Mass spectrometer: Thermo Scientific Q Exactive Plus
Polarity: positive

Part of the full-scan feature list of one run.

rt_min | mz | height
11.32 | 610.6898 | 8.5e5
11.32 | 578.6999 | 7.2e5
11.32 | 403.1020 | 6.3e5
11.32 | 586.0375 | 5.7e5
11.33 | 616.3647 | 2.3e6
11.33 | 557.6636 | 2.3e6
11.33 | 532.9726 | 1.5e6
11.33 | 551.9882 | 1.0e6
11.33 | 593.5428 | 1.0e6
11.33 | 558.3319 | 9.2e5
11.33 | 605.0140 | 8.4e5
11.33 | 600.8808 | 8.0e5
11.33 | 456.3164 | 8.0e5
11.33 | 593.3754 | 6.4e5
11.33 | 546.6474 | 6.3e5
11.33 | 521.6218 | 5.1e5
11.33 | 573.8598 | 4.9e5
11.33 | 590.8720 | 4.9e5
11.35 | 631.0403 | 2.0e6
11.35 | 625.3647 | 7.6e5
11.35 | 614.0142 | 5.9e5
11.35 | 527.2971 | 5.6e5
11.35 | 588.5351 | 5.3e5
11.36 | 572.3390 | 2.1e6
11.36 | 547.6480 | 1.4e6
11.36 | 615.5560 | 1.0e6
11.36 | 623.0609 | 7.9e5
11.36 | 566.6643 | 7.5e5
11.36 | 622.8942 | 7.0e5
11.36 | 536.2971 | 5.1e5
11.36 | 595.8727 | 5.0e5
11.36 | 522.9568 | 4.9e5
11.37 | 645.7157 | 1.7e6
11.37 | 581.3397 | 1.1e6
11.37 | 368.2641 | 9.3e5
11.37 | 640.0404 | 8.7e5
11.37 | 575.9986 | 7.3e5
11.37 | 634.6996 | 6.2e5
11.37 | 541.9724 | 5.6e5
11.37 | 556.6490 | 5.5e5
11.37 | 628.6897 | 5.1e5
11.37 | 351.2376 | 4.8e5
11.39 | 660.3912 | 2.0e6
11.39 | 562.3239 | 1.7e6
11.39 | 654.7161 | 6.4e5
11.39 | 550.9727 | 6.1e5
11.39 | 649.0408 | 6.0e5
11.39 | 643.6996 | 6.0e5
11.39 | 537.6320 | 4.9e5
11.40 | 469.1101 | 2.8e6
11.40 | 675.0667 | 1.8e6
11.40 | 576.9991 | 1.5e6
11.40 | 237.0756 | 9.3e5
11.40 | 565.6482 | 7.2e5
11.40 | 669.3909 | 6.7e5
11.40 | 439.3569 | 6.6e5
11.40 | 571.3235 | 5.8e5
11.40 | 663.7159 | 5.5e5
11.40 | 385.0909 | 5.0e5
11.40 | 559.9731 | 4.8e5
11.41 | 689.7420 | 1.9e6
11.41 | 591.6746 | 1.5e6
11.41 | 605.3492 | 8.1e5
11.41 | 599.3372 | 7.9e5
11.41 | 455.3516 | 6.4e5
11.41 | 574.6495 | 5.6e5
11.41 | 678.7266 | 5.6e5
11.41 | 684.0670 | 5.2e5
11.41 | 552.3072 | 5.2e5
11.41 | 672.7149 | 4.9e5
11.43 | 566.9826 | 6.4e5
11.43 | 619.6900 | 5.9e5
11.43 | 580.3242 | 5.9e5
11.43 | 698.7418 | 5.2e5
11.43 | 585.9991 | 5.2e5
11.44 | 512.2671 | 1.6e6
11.44 | 606.3496 | 1.5e6
11.44 | 719.0929 | 1.3e6
11.44 | 704.4173 | 1.3e6
11.44 | 581.6575 | 5.6e5
11.44 | 618.3912 | 5.1e5
11.44 | 601.0089 | 4.9e5
11.45 | 621.0249 | 1.5e6
11.45 | 499.8022 | 8.8e5
11.45 | 500.0530 | 8.1e5
11.45 | 733.7681 | 7.3e5
11.45 | 530.3891 | 5.7e5
11.45 | 609.6738 | 4.9e5
11.47 | 635.7004 | 1.6e6
11.47 | 510.8088 | 1.2e6
11.47 | 511.0596 | 1.1e6
11.47 | 634.3584 | 8.3e5
11.47 | 748.4431 | 8.2e5
11.47 | 611.0082 | 7.5e5
11.47 | 596.3335 | 5.7e5
11.47 | 624.3498 | 5.5e5
11.47 | 498.0391 | 4.9e5
11.47 | 618.6754 | 4.8e5
11.48 | 650.3754 | 1.6e6
11.48 | 522.0659 | 1.4e6
